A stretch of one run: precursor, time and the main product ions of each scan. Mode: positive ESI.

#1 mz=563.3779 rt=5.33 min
# m/z	intensità
165.967	6
189.018	8
219.030	8
250.028	6
274.174	7
274.935	6
291.025	7
293.029	6
294.993	8
301.022	6
303.939	8
316.963	6
319.093	7
358.913	6
358.975	7
384.949	7
429.101	6
435.015	7
438.492	6
457.065	6
489.994	6
563.376	100

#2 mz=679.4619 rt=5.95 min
# m/z	intensità
255.046	5
312.926	6
330.933	6
338.143	6
395.999	5
412.964	5
443.141	5
446.907	7
453.047	6
468.728	5
486.998	9
550.521	5
582.861	6
603.078	5
624.979	8
655.026	6
658.977	6
679.458	100

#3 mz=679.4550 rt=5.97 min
# m/z	intensità
163.061	8
250.986	6
261.937	7
282.077	6
362.999	6
369.451	7
371.970	6
384.972	6
444.954	6
450.879	7
451.033	6
485.053	6
488.017	6
531.456	6
540.120	7
567.505	7
585.932	7
621.482	7
622.031	7
631.003	9
639.254	6
679.461	100

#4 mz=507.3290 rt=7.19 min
# m/z	intensità
84.961	5
111.040	4
151.936	4
200.958	5
203.024	5
218.073	5
235.086	5
238.965	4
252.047	4
257.117	6
259.109	4
273.907	4
318.947	4
339.098	4
364.863	5
369.028	7
373.943	5
377.217	4
391.095	5
407.234	4
465.700	6
507.328	100

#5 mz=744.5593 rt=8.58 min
# m/z	intensità
137.135	13
149.124	7
151.154	9
184.076	44
185.080	9
193.158	8
229.076	7
265.253	6
337.219	6
337.277	10
398.060	10
413.810	8
485.794	6
493.338	7
502.328	8
541.197	8
603.535	100
604.537	46
605.554	52
606.559	12
615.810	8
675.078	7

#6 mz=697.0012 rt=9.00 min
# m/z	intensità
118.093	32
130.071	41
157.123	31
175.132	85
216.173	24
241.094	27
343.016	30
353.219	25
382.250	34
405.034	31
421.172	26
439.211	27
441.042	26
447.290	100
453.404	28
505.334	97
506.341	25
509.755	28
518.607	34
525.306	27
563.384	30
621.412	27

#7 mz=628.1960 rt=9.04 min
# m/z	intensità
149.044	6
167.058	19
169.032	6
223.064	51
224.068	8
225.045	34
267.001	8
281.054	10
285.008	32
286.009	7
297.082	8
299.063	49
300.060	9
303.022	8
304.017	6
355.072	100
356.076	16
357.067	14
359.031	18
371.105	16
373.081	8
429.097	11

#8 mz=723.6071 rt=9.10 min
# m/z	intensità
111.118	5
203.130	5
235.128	5
252.146	5
267.127	5
294.322	6
307.232	5
371.256	7
415.779	5
441.242	5
459.428	6
542.502	6
578.502	5
579.050	7
676.348	5
704.377	5
704.571	5
705.041	5
721.439	5
723.601	100

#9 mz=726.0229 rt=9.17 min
# m/z	intensità
164.005	16
175.146	16
176.140	24
184.078	26
203.179	16
215.144	17
233.180	23
277.017	15
313.205	16
335.157	15
337.177	16
337.272	100
337.337	16
339.285	47
387.239	27
389.251	16
460.286	16
478.341	15
505.346	42
563.375	36
621.429	28
723.595	27

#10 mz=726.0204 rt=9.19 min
# m/z	intensità
121.106	24
157.128	45
175.132	29
184.076	22
186.130	19
233.175	42
313.201	42
331.210	26
337.273	100
339.289	34
389.252	90
445.298	21
447.299	47
487.344	19
505.342	67
563.386	60
568.228	31
587.547	19
621.421	52
679.462	23
719.489	31
723.348	20

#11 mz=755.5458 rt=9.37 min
# m/z	intensità
146.981	8
157.121	9
184.075	100
186.120	7
255.158	6
273.695	6
291.213	10
294.315	10
313.193	6
363.302	11
389.254	15
447.292	21
448.296	8
505.334	16
563.378	18
570.523	6
621.417	10
622.415	8
679.464	14
697.488	11
737.501	12
738.505	8

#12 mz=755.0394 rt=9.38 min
# m/z	intensità
117.092	11
157.123	14
175.133	22
184.073	100
185.077	9
232.127	8
331.213	9
363.286	11
371.238	15
389.247	7
390.274	7
447.291	22
448.301	8
505.341	15
617.523	7
619.410	9
621.419	17
622.422	8
679.454	7
679.491	8
737.513	7
738.502	8

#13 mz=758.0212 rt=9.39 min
# m/z	intensità
184.074	100
758.020	13

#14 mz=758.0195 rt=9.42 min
# m/z	intensità
184.074	100
758.022	12

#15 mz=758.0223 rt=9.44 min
# m/z	intensità
184.074	100
185.076	4
758.021	14

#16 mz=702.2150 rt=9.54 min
# m/z	intensità
167.056	10
169.052	9
184.073	16
223.065	38
224.065	11
225.043	43
281.055	11
285.010	35
299.062	71
300.062	15
301.059	12
303.026	8
341.018	18
355.070	100
356.072	44
357.071	23
359.030	85
360.033	12
371.105	13
373.083	8
429.090	22
445.124	9

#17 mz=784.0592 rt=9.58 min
# m/z	intensità
146.982	5
175.134	10
184.074	100
233.178	5
389.250	4
447.296	5
505.338	6
563.375	7
621.412	5
737.503	5

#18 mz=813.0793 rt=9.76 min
# m/z	intensità
117.091	15
175.134	29
184.074	100
215.176	8
233.176	29
313.202	8
389.256	21
447.295	21
503.319	7
505.331	18
506.341	12
563.378	12
564.382	7
604.427	7
621.416	25
679.468	16
680.464	10
737.502	14
738.504	19
793.519	10
795.543	10
796.554	10

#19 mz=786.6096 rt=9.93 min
# m/z	intensità
86.103	4
99.080	4
137.134	4
184.075	100
263.236	6
533.331	5
602.521	4
603.529	5

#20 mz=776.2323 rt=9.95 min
# m/z	intensità
167.055	18
223.065	34
225.045	14
281.052	12
285.011	23
286.006	8
297.086	10
299.063	63
300.062	10
301.061	10
303.021	8
341.016	18
355.072	100
356.074	32
357.069	20
359.030	57
360.032	18
361.028	8
371.104	36
372.103	10
373.081	14
429.089	20

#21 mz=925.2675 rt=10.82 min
# m/z	intensità
167.052	11
223.064	42
225.042	10
268.981	8
281.053	11
282.051	13
285.011	12
287.007	9
297.085	14
299.064	43
300.065	15
355.072	100
356.066	37
357.070	10
359.030	30
360.031	19
371.105	54
373.086	19
374.093	11
415.040	8
429.093	40
430.083	20

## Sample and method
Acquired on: maXis
Sample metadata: blank or medium control
